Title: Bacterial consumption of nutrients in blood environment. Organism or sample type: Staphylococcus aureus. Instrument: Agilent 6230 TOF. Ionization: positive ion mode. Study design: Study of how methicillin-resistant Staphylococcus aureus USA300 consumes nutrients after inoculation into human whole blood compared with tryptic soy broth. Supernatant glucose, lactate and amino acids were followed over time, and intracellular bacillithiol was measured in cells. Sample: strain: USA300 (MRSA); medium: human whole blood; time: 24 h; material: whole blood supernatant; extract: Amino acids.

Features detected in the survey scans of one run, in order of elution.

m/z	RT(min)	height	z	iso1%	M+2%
252.990	22.57	6.4e3	-	-	-
279.123	22.58	1.3e4	-	-	-
262.095	22.58	1.1e4	-	-	-
159.079	22.58	8.0e3	-	-	-
272.966	22.58	7.2e3	-	-	-
144.119	22.60	1.8e4	-	-	-
309.143	22.60	1.5e4	-	-	-
285.114	22.60	1.4e4	-	-	-
276.155	22.60	6.3e3	-	-	-
307.128	22.63	1.4e4	-	-	-
112.553	22.65	1.2e4	-	-	-
280.160	22.65	1.0e4	-	-	-
315.030	22.65	8.8e3	-	-	-
520.345	22.65	6.9e3	-	-	-
327.075	22.67	1.1e4	-	-	-
248.083	22.67	1.1e4	-	-	-
232.152	22.68	8.7e3	-	-	-
295.206	22.70	2.1e4	-	-	-
240.128	22.70	8.2e3	-	-	-
258.171	22.70	7.4e3	-	-	-
218.144	22.70	7.2e3	-	-	-
159.010	22.73	1.5e4	-	-	-
146.575	22.73	7.2e3	-	-	-
276.214	22.73	6.4e3	-	-	-
223.102	22.75	2.0e4	-	-	-
272.104	22.75	1.0e4	-	-	-
212.106	22.75	8.7e3	-	-	-
266.113	22.75	6.7e3	-	-	-
362.982	22.75	6.3e3	-	-	-
127.047	22.77	3.1e4	-	-	-
232.107	22.77	1.4e4	-	-	-
224.108	22.77	6.9e3	-	-	-
76.036	22.78	1.7e4	-	-	-
56.974	22.78	9.4e3	-	-	-
127.031	22.80	3.4e4	-	-	-
279.128	22.80	1.4e4	-	-	-
236.114	22.80	1.0e4	-	-	-
278.214	22.82	1.6e4	-	-	-
285.111	22.82	1.2e4	-	-	-
175.052	22.82	6.3e3	-	-	-
113.048	22.83	9.7e3	-	-	-
339.205	22.83	7.0e3	-	-	-
263.178	22.83	6.9e3	-	-	-
250.177	22.83	6.7e3	-	-	-
147.001	22.83	6.4e3	-	-	-
280.158	22.85	1.0e4	-	-	-
192.082	22.87	9.9e3	-	-	-
241.101	22.88	3.2e4	-	-	-
170.077	22.88	1.3e4	-	-	-
290.125	22.88	6.8e3	-	-	-
281.134	22.90	1.2e4	-	-	-
276.089	22.92	8.7e3	-	-	-
233.080	22.93	1.4e4	-	-	-
399.244	22.93	7.4e3	-	-	-
315.030	22.95	7.8e3	-	-	-
256.123	22.95	6.8e3	-	-	-
115.047	22.97	2.8e4	-	-	-
272.100	22.97	1.0e4	-	-	-
381.213	22.97	7.2e3	-	-	-
232.103	22.98	1.3e4	-	-	-
248.081	22.98	1.2e4	-	-	-
302.971	22.98	7.8e3	-	-	-
276.211	22.98	6.4e3	-	-	-
281.139	23.00	1.2e4	-	-	-
236.123	23.00	1.0e4	-	-	-
126.568	23.00	6.6e3	-	-	-
280.160	23.02	9.9e3	-	-	-
192.081	23.02	9.6e3	-	-	-
199.127	23.02	9.2e3	-	-	-
189.064	23.02	7.2e3	-	-	-
270.113	23.03	1.4e4	-	-	-
262.094	23.03	1.3e4	-	-	-
278.144	23.03	9.8e3	-	-	-
127.069	23.05	2.9e4	-	-	-
273.086	23.05	9.7e3	-	-	-
248.088	23.08	1.2e4	-	-	-
240.125	23.08	9.1e3	-	-	-
104.059	23.08	6.5e3	-	-	-
218.146	23.08	6.2e3	-	-	-
279.129	23.10	1.3e4	-	-	-
264.108	23.10	6.2e3	-	-	-
399.241	23.10	6.2e3	-	-	-
127.047	23.12	3.1e4	-	-	-
292.147	23.12	6.5e3	-	-	-
299.113	23.12	6.3e3	-	-	-
235.119	23.13	1.7e4	-	-	-
127.069	23.15	3.1e4	-	-	-
328.970	23.15	6.6e3	-	-	-
248.084	23.17	1.2e4	-	-	-
294.012	23.17	6.7e3	-	-	-
176.042	23.18	7.6e3	-	-	-
302.973	23.18	7.1e3	-	-	-
345.016	23.18	6.7e3	-	-	-
218.150	23.18	6.5e3	-	-	-
159.074	23.18	6.4e3	-	-	-
295.207	23.20	1.9e4	-	-	-
285.113	23.20	1.3e4	-	-	-
200.006	23.20	1.3e4	-	-	-
248.152	23.20	7.5e3	-	-	-
232.105	23.23	1.4e4	-	-	-
